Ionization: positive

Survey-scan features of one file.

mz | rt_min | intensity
717.705 | 17.42 | 6.5e1
702.684 | 17.43 | 1.6e2
486.405 | 17.43 | 1.3e2
379.310 | 17.43 | 1.3e2
425.385 | 17.43 | 1.2e2
442.430 | 17.43 | 9.4e1
467.431 | 17.44 | 1.9e2
658.518 | 17.44 | 1.5e2
422.378 | 17.44 | 1.4e2
513.423 | 17.44 | 1.4e2
679.698 | 17.44 | 1.0e2
685.198 | 17.44 | 6.9e1
367.316 | 17.44 | 6.7e1
764.551 | 17.44 | 6.5e1
587.528 | 17.45 | 1.6e2
426.406 | 17.45 | 1.4e2
836.581 | 17.45 | 1.3e2
673.641 | 17.45 | 1.2e2
629.572 | 17.45 | 1.2e2
843.562 | 17.45 | 1.2e2
441.411 | 17.45 | 1.1e2
819.580 | 17.45 | 1.0e2
845.590 | 17.45 | 1.0e2
837.596 | 17.45 | 9.9e1
828.510 | 17.45 | 1.5e2
431.340 | 17.45 | 1.4e2
702.533 | 17.45 | 1.3e2
691.413 | 17.45 | 1.1e2
742.707 | 17.45 | 7.0e1
661.636 | 17.46 | 1.7e2
569.459 | 17.46 | 1.5e2
710.633 | 17.46 | 1.2e2
541.436 | 17.46 | 9.9e1
427.400 | 17.46 | 8.5e1
569.583 | 17.47 | 1.4e2
631.596 | 17.47 | 1.3e2
624.542 | 17.47 | 1.2e2
527.542 | 17.47 | 1.1e2
442.437 | 17.47 | 1.0e2
653.679 | 17.47 | 8.9e1
354.301 | 17.47 | 7.2e1
668.603 | 17.48 | 1.8e2
473.375 | 17.48 | 1.6e2
512.416 | 17.48 | 1.6e2
696.615 | 17.48 | 1.6e2
611.626 | 17.48 | 1.5e2
645.494 | 17.48 | 9.7e1
666.565 | 17.48 | 9.6e1
542.562 | 17.48 | 9.5e1
689.677 | 17.48 | 8.5e1
917.689 | 17.48 | 6.4e1
545.480 | 17.49 | 1.9e2
689.529 | 17.49 | 1.3e2
697.605 | 17.49 | 1.3e2
645.503 | 17.49 | 1.2e2
411.367 | 17.49 | 1.2e2
420.359 | 17.49 | 1.1e2
934.730 | 17.49 | 7.6e1
629.554 | 17.50 | 1.7e2
663.649 | 17.50 | 1.5e2
484.491 | 17.50 | 1.5e2
754.659 | 17.50 | 1.1e2
427.407 | 17.50 | 9.5e1
444.356 | 17.50 | 7.0e1
533.367 | 17.50 | 6.0e1
517.450 | 17.50 | 1.8e2
610.524 | 17.50 | 1.7e2
597.620 | 17.50 | 1.3e2
446.367 | 17.50 | 1.1e2
667.565 | 17.50 | 9.1e1
414.408 | 17.50 | 6.0e1
398.370 | 17.51 | 1.1e2
687.644 | 17.51 | 9.7e1
458.377 | 17.51 | 7.7e1
723.630 | 17.51 | 6.9e1
352.306 | 17.51 | 6.3e1
430.337 | 17.51 | 6.1e1
1040.923 | 17.51 | 4.8e1
682.616 | 17.52 | 1.7e2
627.541 | 17.52 | 1.6e2
583.485 | 17.52 | 1.5e2
732.558 | 17.52 | 1.1e2
567.462 | 17.52 | 9.7e1
719.556 | 17.52 | 9.0e1
499.503 | 17.52 | 8.1e1
716.570 | 17.52 | 8.0e1
741.642 | 17.52 | 7.7e1
392.321 | 17.52 | 7.0e1
377.306 | 17.52 | 6.0e1
515.434 | 17.53 | 1.8e2
569.477 | 17.53 | 1.5e2
617.476 | 17.53 | 1.2e2
667.699 | 17.53 | 7.4e1
720.735 | 17.53 | 7.3e1
413.387 | 17.53 | 6.6e1
416.323 | 17.53 | 5.6e1
513.421 | 17.54 | 1.9e2
437.386 | 17.54 | 1.5e2
460.389 | 17.54 | 1.2e2
665.664 | 17.54 | 1.2e2
432.360 | 17.54 | 9.0e1
539.421 | 17.54 | 7.3e1
667.685 | 17.54 | 7.2e1
369.326 | 17.54 | 6.3e1
485.490 | 17.54 | 6.1e1
744.728 | 17.54 | 5.9e1
447.373 | 17.55 | 1.5e2
434.376 | 17.55 | 1.4e2
669.591 | 17.55 | 1.3e2
555.453 | 17.55 | 1.2e2
483.386 | 17.55 | 9.7e1
691.517 | 17.55 | 7.2e1
368.323 | 17.55 | 7.1e1
654.598 | 17.56 | 1.8e2
425.380 | 17.56 | 1.5e2
663.656 | 17.56 | 1.4e2
651.658 | 17.56 | 1.4e2
710.642 | 17.56 | 1.1e2
675.666 | 17.56 | 9.8e1
695.596 | 17.56 | 8.1e1
701.675 | 17.56 | 6.6e1
617.573 | 17.56 | 1.9e2
489.412 | 17.56 | 1.9e2
473.383 | 17.56 | 1.8e2
498.400 | 17.56 | 1.8e2
692.695 | 17.56 | 1.5e2
583.476 | 17.56 | 1.4e2
541.560 | 17.56 | 1.1e2
746.578 | 17.56 | 1.1e2
705.536 | 17.56 | 9.9e1
691.687 | 17.56 | 9.7e1
711.639 | 17.56 | 8.1e1
934.715 | 17.56 | 6.8e1
688.521 | 17.56 | 5.3e1
688.665 | 17.57 | 1.9e2
467.433 | 17.57 | 1.8e2
408.359 | 17.57 | 1.5e2
610.522 | 17.57 | 1.5e2
555.561 | 17.57 | 1.4e2
726.646 | 17.57 | 1.3e2
679.686 | 17.57 | 9.9e1
733.573 | 17.57 | 8.8e1
483.362 | 17.57 | 7.1e1
392.314 | 17.57 | 6.5e1
730.579 | 17.57 | 6.3e1
708.519 | 17.57 | 5.1e1
485.500 | 17.57 | 4.9e1
623.627 | 17.58 | 1.9e2
603.562 | 17.58 | 1.9e2
102.131 | 17.58 | 1.8e2
470.467 | 17.58 | 1.5e2
658.508 | 17.58 | 1.5e2
412.393 | 17.58 | 1.1e2
570.599 | 17.58 | 1.1e2
706.714 | 17.58 | 1.1e2
612.640 | 17.58 | 8.6e1
514.536 | 17.58 | 8.4e1
626.664 | 17.58 | 8.3e1
528.549 | 17.58 | 8.3e1
737.633 | 17.58 | 8.2e1
705.709 | 17.58 | 7.9e1
772.605 | 17.58 | 7.5e1
338.350 | 17.58 | 7.0e1
382.341 | 17.58 | 7.0e1
461.388 | 17.59 | 1.7e2
421.351 | 17.59 | 1.6e2
631.594 | 17.59 | 1.5e2
426.408 | 17.59 | 1.2e2
593.458 | 17.59 | 7.4e1
406.345 | 17.59 | 6.8e1
611.524 | 17.60 | 1.4e2
638.541 | 17.60 | 1.2e2
105.959 | 17.60 | 1.2e2
609.493 | 17.60 | 8.6e1
666.681 | 17.61 | 1.5e2
777.229 | 17.61 | 1.4e2
415.308 | 17.61 | 1.2e2
273.173 | 17.61 | 1.2e2
541.549 | 17.61 | 1.1e2
675.518 | 17.61 | 1.1e2
699.644 | 17.61 | 7.6e1
145.992 | 17.61 | 5.9e1
357.266 | 17.61 | 1.8e2
597.505 | 17.61 | 1.6e2
569.463 | 17.61 | 1.2e2
689.538 | 17.61 | 1.0e2
717.558 | 17.61 | 9.9e1
747.571 | 17.61 | 9.0e1
687.655 | 17.61 | 8.8e1
511.398 | 17.61 | 8.6e1
429.320 | 17.62 | 1.4e2
555.459 | 17.62 | 1.2e2
547.394 | 17.62 | 9.9e1
393.324 | 17.62 | 9.8e1
469.364 | 17.62 | 9.3e1
313.241 | 17.62 | 9.1e1
371.281 | 17.62 | 8.4e1
102.092 | 17.62 | 7.3e1
663.464 | 17.62 | 7.2e1
385.295 | 17.62 | 5.9e1
